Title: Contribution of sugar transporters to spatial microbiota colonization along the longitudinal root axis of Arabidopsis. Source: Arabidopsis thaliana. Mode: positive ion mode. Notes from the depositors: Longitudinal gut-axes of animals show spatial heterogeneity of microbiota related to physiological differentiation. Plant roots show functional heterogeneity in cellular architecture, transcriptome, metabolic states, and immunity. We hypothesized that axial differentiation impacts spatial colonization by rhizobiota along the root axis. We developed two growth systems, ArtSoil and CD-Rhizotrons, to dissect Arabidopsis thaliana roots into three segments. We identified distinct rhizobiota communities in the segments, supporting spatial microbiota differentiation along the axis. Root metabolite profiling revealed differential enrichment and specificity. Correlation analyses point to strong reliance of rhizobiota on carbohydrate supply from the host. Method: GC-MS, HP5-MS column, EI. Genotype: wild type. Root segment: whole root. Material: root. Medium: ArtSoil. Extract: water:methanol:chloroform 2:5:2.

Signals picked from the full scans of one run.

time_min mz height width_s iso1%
7.81 120.030 3.8e3 1 -
7.81 71.030 3.6e3 1 -
7.81 88.053 3.4e3 2 -
7.84 369.115 1.5e4 2 38
7.84 265.015 5.4e3 2 -
7.84 207.028 4.8e3 2 -
7.84 248.984 4.3e3 2 19
7.84 117.033 3.3e3 2 -
7.87 218.106 4.0e3 1 -
7.89 66.019 4.3e3 2 -
7.89 131.033 9.4e3 2 18
7.91 169.028 5.6e3 1 -
7.95 169.029 4.7e3 1 -
7.99 159.117 5.2e3 1 -
8.04 207.028 1.3e4 1 24
8.04 248.984 1.3e4 1 27
8.04 299.064 2.7e3 2 -
8.04 265.015 1.9e4 1 26
8.04 190.998 5.4e3 1 -
8.05 74.044 1.6e4 2 -
8.05 131.034 1.6e4 2 -
8.05 173.056 1.2e4 2 22
8.05 66.019 1.1e4 2 -
8.05 146.079 1.1e4 2 -
8.05 99.035 1.1e4 2 -
8.05 132.031 8.2e3 2 -
8.05 133.040 6.4e3 1 -
8.05 150.049 5.3e3 2 -
8.05 100.018 4.5e3 2 -
8.05 87.031 3.7e3 2 -
8.05 115.002 3.1e3 2 -
8.05 151.042 2.8e3 2 -
8.05 233.098 3.3e3 1 18
8.06 86.040 5.8e3 2 -
8.08 110.019 1.2e4 2 -
8.08 155.039 9.9e3 1 -
8.08 128.029 3.2e3 1 -
8.08 130.065 7.9e3 21 -
8.08 186.001 3.0e3 1 -
8.13 100.019 2.8e3 3 -
8.15 106.063 2.1e4 2 12
8.15 181.081 3.9e3 2 -
8.15 131.084 8.7e3 1 -
8.16 117.070 1.8e4 1 -
8.16 116.062 7.4e3 1 -
8.16 101.040 6.7e3 1 -
8.16 66.020 5.7e3 2 -
8.16 100.072 4.8e3 2 -
8.16 89.040 4.6e3 2 -
8.16 131.032 5.6e3 2 -
8.16 100.073 4.2e3 2 -
8.20 131.034 5.7e3 7 -
8.20 194.072 5.0e3 1 17
8.21 227.027 2.8e3 2 -
8.21 110.019 2.2e4 2 4
8.21 336.039 1.2e4 1 20
8.21 241.043 5.1e3 2 16
8.21 211.000 3.2e3 2 14
8.29 175.145 2.4e4 2 15
8.29 190.168 3.4e3 1 -
8.29 91.052 3.0e3 2 -
8.32 144.045 5.5e3 1 -
8.32 146.063 3.4e3 1 -
8.32 100.019 3.3e3 2 -
8.32 219.106 3.3e3 2 -
8.32 88.055 3.2e3 2 -
8.32 118.047 2.8e3 2 -
8.32 133.081 4.6e3 2 -
8.32 130.030 4.1e3 1 -
8.32 85.099 3.9e3 2 11
8.33 71.084 3.8e3 2 -
8.34 201.127 1.7e4 1 17
8.34 117.035 1.7e4 1 -
8.34 129.034 6.0e3 2 -
8.34 131.045 5.7e3 1 -
8.36 228.061 5.4e3 1 -
8.38 131.084 5.8e3 1 -
8.39 103.019 3.7e3 1 -
8.39 186.091 3.4e3 2 17
8.44 86.040 1.9e4 2 9
8.44 100.055 1.7e4 1 -
8.44 133.046 7.1e3 1 -
8.44 262.142 4.7e3 1 22
8.45 259.074 4.6e3 1 17
8.50 158.132 1.1e4 1 14
8.51 71.084 8.7e3 2 -
8.51 85.099 6.1e3 1 11
8.51 70.076 2.9e3 1 -
8.52 69.067 2.8e3 3 -
8.53 373.084 1.8e4 1 34
8.53 359.040 3.0e3 2 -
8.53 318.086 2.4e4 1 27
8.53 159.062 2.1e4 1 20
8.53 76.030 1.9e4 1 -
8.53 85.045 1.8e4 1 -
8.53 116.061 1.7e4 2 -
8.53 113.033 1.7e4 1 -
8.53 130.069 1.7e4 2 -
8.53 60.031 1.6e4 1 -
8.53 91.052 1.3e4 1 -
8.53 177.985 1.2e4 2 -
8.53 90.941 9.8e3 1 -
8.53 86.972 9.6e3 1 -
8.53 179.973 9.5e3 1 -
8.53 66.020 8.9e3 1 -
8.53 137.973 8.8e3 1 -
8.53 128.063 8.8e3 1 -
8.53 174.086 8.6e3 1 -
8.53 138.982 8.4e3 1 -
8.53 154.986 8.1e3 1 -
8.53 120.027 8.0e3 1 -
8.53 163.967 7.3e3 1 -
8.53 308.953 6.5e3 2 -
8.53 263.126 6.1e3 1 -
8.53 306.297 5.9e3 2 -
8.53 63.002 5.0e3 2 -
8.53 311.062 5.0e3 1 -
8.53 162.050 5.0e3 2 -
8.53 105.977 4.9e3 1 -
8.53 387.135 4.6e3 1 -
8.53 106.014 4.4e3 1 -
8.53 241.043 4.3e3 2 -
8.53 73.374 4.3e3 1 -
8.53 99.023 4.1e3 1 -
8.53 62.010 3.9e3 1 -
8.53 143.036 3.8e3 2 -
8.53 154.005 3.6e3 2 -
8.53 88.031 3.5e3 1 -
8.53 77.102 3.5e3 1 -
8.53 167.960 3.5e3 1 -
8.53 282.029 3.3e3 1 -
8.53 88.059 3.1e3 1 -
8.53 134.506 2.7e3 2 -
8.54 71.029 2.5e4 1 -
8.54 122.966 2.4e4 1 8
8.54 106.967 2.2e4 1 -
8.54 70.022 2.0e4 1 -
8.54 145.048 1.8e4 1 18
8.54 87.060 1.7e4 1 -
8.54 88.951 1.7e4 1 -
8.54 223.074 1.7e4 1 -
8.54 181.953 1.6e4 1 -
8.54 195.993 1.6e4 2 -
8.54 239.063 1.5e4 1 21
8.54 119.995 1.5e4 2 -
8.54 253.989 1.4e4 1 -
8.54 229.028 1.3e4 1 -
8.54 133.259 1.2e4 1 -
8.54 103.969 1.2e4 2 -
8.54 175.002 1.1e4 1 -
8.54 175.978 9.6e3 1 -
8.54 107.010 9.3e3 1 -
8.54 287.034 9.1e3 1 -
8.54 160.985 9.1e3 1 -
8.54 100.994 7.9e3 2 -
8.54 103.995 7.7e3 2 -
8.54 101.993 7.6e3 1 -
8.54 251.980 7.3e3 1 -
8.54 297.051 7.1e3 1 -
8.54 125.992 7.1e3 1 -
8.54 238.973 6.8e3 1 28
8.54 73.330 6.6e3 2 -
8.54 121.982 6.5e3 1 -
8.54 87.022 6.0e3 1 -
8.54 183.965 5.5e3 1 -
8.54 237.048 5.3e3 1 -
8.54 108.955 5.1e3 1 -
8.54 198.969 4.6e3 1 -
8.54 224.058 4.5e3 1 -
8.54 313.291 4.4e3 2 -
8.54 184.963 4.1e3 1 -
8.54 158.973 3.8e3 1 -
8.54 83.030 3.5e3 1 -
8.54 96.005 3.2e3 2 -
8.54 73.393 3.2e3 1 -
8.54 111.977 3.0e3 1 -
8.54 165.965 8.1e3 2 -
8.54 326.962 2.7e3 2 -
8.58 175.057 3.7e3 1 -
8.59 217.099 3.1e3 2 22
8.61 71.084 2.7e3 1 -
8.63 181.004 1.2e4 1 9
8.63 154.989 1.2e4 2 9
8.63 164.977 2.7e3 1 -
8.63 162.994 5.0e3 2 9
8.63 136.978 2.8e3 2 -
8.65 228.062 3.5e3 1 -
8.67 183.045 3.8e3 2 -
8.67 183.042 3.5e3 2 -
8.68 341.011 6.2e3 2 27
8.68 429.082 3.1e3 1 45
8.70 180.044 2.2e4 2 14
8.70 136.055 1.5e4 2 15
8.70 78.029 1.3e4 5 -
8.70 106.026 6.8e3 2 -
8.74 130.065 2.1e4 2 -
8.74 219.106 1.0e4 1 -
8.74 131.039 7.0e3 1 -
8.74 146.096 5.1e3 1 -
8.74 117.070 1.1e4 1 -
8.74 158.133 7.3e3 1 -
8.74 132.046 3.9e3 1 -
8.74 220.108 3.1e3 1 -
8.79 142.102 3.8e3 1 -
8.81 69.068 3.0e3 2 -
8.89 86.040 1.6e4 1 9
8.89 276.121 8.5e3 1 26
8.89 133.045 7.4e3 2 -
8.90 248.126 2.4e4 1 25
8.90 100.055 7.4e3 1 -
8.91 247.077 1.9e4 1 -
8.91 172.052 8.0e3 1 -
8.91 129.035 7.9e3 2 -
8.91 173.058 3.7e3 1 -
8.91 61.010 3.7e3 3 -
8.91 150.050 3.6e3 2 -
8.91 133.012 4.2e3 1 -
8.97 207.028 2.2e4 2 22
8.97 310.965 1.6e4 2 29
8.97 345.008 1.5e4 1 17
8.97 433.077 1.3e4 1 24
8.97 190.998 1.1e4 2 -
8.97 250.967 1.1e4 2 23
8.97 413.050 9.8e3 2 38
8.97 266.995 9.1e3 2 24
8.97 131.033 9.0e3 2 15
8.97 248.984 7.5e3 2 -
8.97 359.021 6.2e3 2 36
8.97 117.019 4.7e3 1 -
8.97 397.019 4.5e3 2 38
8.97 323.000 4.4e3 2 -
8.97 192.994 4.3e3 2 -
8.97 222.933 3.9e3 1 -
8.97 328.978 3.8e3 2 26
8.97 308.959 3.3e3 2 -
8.97 205.012 3.2e3 1 21
8.97 380.986 3.1e3 2 -
8.97 339.007 2.8e3 2 34
8.97 326.139 2.8e3 2 -
8.97 294.935 7.4e3 2 30
8.97 133.040 5.7e3 2 -
8.97 264.999 2.8e3 1 30
9.01 85.099 3.5e3 2 -
9.01 69.068 2.7e3 3 -
9.01 134.040 2.4e4 2 11
9.01 281.123 2.3e4 1 16
9.01 184.037 2.0e4 1 11
9.01 112.051 1.7e4 1 8
9.01 224.103 1.3e4 1 19
9.01 78.022 1.1e4 1 -
9.01 90.033 1.1e4 1 -
9.01 110.019 9.9e3 2 -
9.01 267.108 8.6e3 1 19
9.01 60.024 7.7e3 1 -
9.01 132.059 6.5e3 1 -
9.01 71.083 5.8e3 1 -
9.01 108.023 5.6e3 1 -
9.01 223.095 4.2e3 1 -
9.01 185.105 3.1e3 2 -
9.01 83.070 2.8e3 1 -
9.01 64.011 2.8e3 2 -
9.01 118.046 3.3e3 2 -
9.01 63.005 3.2e3 2 -
9.01 84.041 2.8e3 1 -
9.03 180.044 4.4e3 2 17
9.14 186.051 6.9e3 1 16
9.14 202.067 6.8e3 1 18
9.14 110.019 4.0e3 2 -
9.15 100.055 7.7e3 1 -
9.15 200.067 2.9e3 1 16
9.16 149.051 1.9e4 2 -
9.16 205.103 1.9e4 1 20
9.16 117.034 1.7e4 1 -
9.16 133.044 1.7e4 2 -
9.16 133.011 1.5e4 2 -
9.16 307.115 1.3e4 1 30
9.16 102.047 1.2e4 1 -
9.16 103.054 1.1e4 1 -
9.16 131.033 9.8e3 2 -
9.16 130.051 8.7e3 1 -
9.16 217.067 7.5e3 1 -
9.16 101.040 5.6e3 2 -
9.16 89.039 4.2e3 2 -
9.16 175.057 3.8e3 2 -
9.16 221.079 3.3e3 2 -
9.16 204.095 2.7e3 1 -
9.16 91.054 2.7e3 2 -
9.18 341.012 5.3e3 2 30
9.19 130.065 5.4e3 17 -
9.20 174.110 1.3e4 1 -
9.20 86.040 8.1e3 1 -
9.20 227.078 4.5e3 2 22
9.20 118.046 4.2e3 2 -
9.20 60.025 3.3e3 2 -
9.20 100.055 3.8e3 1 -
9.20 172.095 3.4e3 2 -
9.23 241.077 8.2e3 1 -
9.23 99.024 5.9e3 1 -
9.23 256.099 3.2e3 1 -
9.23 255.093 5.8e3 1 -
9.25 143.050 7.8e3 1 15
9.25 133.012 3.9e3 1 -
9.26 147.171 3.2e3 3 -
9.27 341.010 3.2e3 1 -
9.33 221.080 1.5e4 2 26
9.33 281.046 8.4e3 2 -
9.33 355.063 8.0e3 2 29
9.33 266.995 7.4e3 2 -
9.33 443.133 6.8e3 2 46
9.33 282.047 2.9e3 2 -
9.34 217.104 3.4e3 2 -
9.34 184.037 2.9e3 7 -
9.38 131.048 1.0e4 1 -
9.38 61.010 3.4e3 2 -
9.38 129.034 1.6e4 1 -
9.38 81.068 7.7e3 2 -
9.38 113.094 4.8e3 1 -
9.38 132.056 3.2e3 1 -
9.39 109.099 2.0e4 2 -
9.39 129.124 1.9e4 1 10
9.39 111.114 1.7e4 1 10
9.39 72.055 1.5e4 2 -
9.39 71.047 9.5e3 1 -
9.39 83.083 8.5e3 1 -
9.39 67.053 6.5e3 2 -
9.39 95.083 6.4e3 1 -
9.39 74.046 5.0e3 2 -
9.39 110.105 4.8e3 2 -
9.39 84.091 3.9e3 1 -
9.39 85.098 3.1e3 2 -
9.39 82.075 2.9e3 2 -
9.39 71.082 5.3e3 1 -
9.42 87.042 5.7e3 1 -
9.42 241.078 4.2e3 1 18
9.43 207.028 1.1e4 2 19
9.43 343.012 5.0e3 1 24
9.48 132.080 1.4e4 1 -
9.48 306.132 1.3e4 2 28
9.48 147.170 4.5e3 2 -
9.48 163.094 4.2e3 1 20
9.48 207.117 3.2e3 1 -
9.48 278.137 2.5e4 1 28
9.48 189.084 1.3e4 1 -
9.48 306.131 1.2e4 2 29
9.48 149.053 1.1e4 2 -
9.48 216.083 1.0e4 1 25
9.48 131.033 8.8e3 2 -
9.48 133.037 8.2e3 1 -
9.48 117.040 6.7e3 1 -
9.48 114.071 6.0e3 1 -
9.48 132.029 5.6e3 1 -
9.48 190.085 5.2e3 1 -
9.48 100.019 5.1e3 2 -
9.48 103.017 3.9e3 1 -
9.48 221.090 3.7e3 2 -
9.48 144.046 3.5e3 1 -
9.48 88.055 3.1e3 1 -
9.48 72.037 2.9e3 2 -
9.48 86.040 2.9e3 1 -
9.48 103.053 2.8e3 2 -
9.52 156.117 1.2e4 1 15
9.52 281.045 2.8e3 2 -
9.52 221.080 4.3e3 2 25
9.54 184.038 3.0e3 7 17
9.59 149.053 5.9e3 2 -
9.68 240.082 3.0e3 1 -
9.69 281.045 3.5e3 2 -
9.69 117.070 1.2e4 1 -
9.69 306.144 9.9e3 1 31
9.69 221.080 7.5e3 2 25
9.69 143.085 4.3e3 2 -
9.69 234.110 3.6e3 1 -
9.69 116.062 3.6e3 1 -
9.69 233.134 3.4e3 1 -
9.72 129.069 3.0e3 2 -
9.77 221.103 9.6e3 1 -
9.77 118.071 4.7e3 1 -
9.77 294.149 4.7e3 1 -
9.77 159.086 3.0e3 2 -
9.78 128.087 1.9e4 1 -
9.78 100.055 1.6e4 1 -
9.78 202.104 1.5e4 1 -
9.78 130.065 1.4e4 2 -
9.78 129.061 1.4e4 1 -
9.78 293.149 1.3e4 1 -
9.78 131.043 1.1e4 1 -
9.78 203.085 1.1e4 1 -
9.78 86.040 1.1e4 1 -
9.78 320.146 9.1e3 1 30
9.78 133.038 7.3e3 2 -
9.78 132.032 7.0e3 2 -
9.78 230.098 4.1e3 1 -
9.78 114.070 3.8e3 2 -
9.78 204.089 3.8e3 2 -
9.78 72.037 3.3e3 2 -
9.78 191.089 3.2e3 1 22
9.78 71.084 7.7e3 1 11
9.78 85.099 4.8e3 1 -
9.81 142.101 4.0e3 2 -
9.82 174.091 4.4e3 1 18
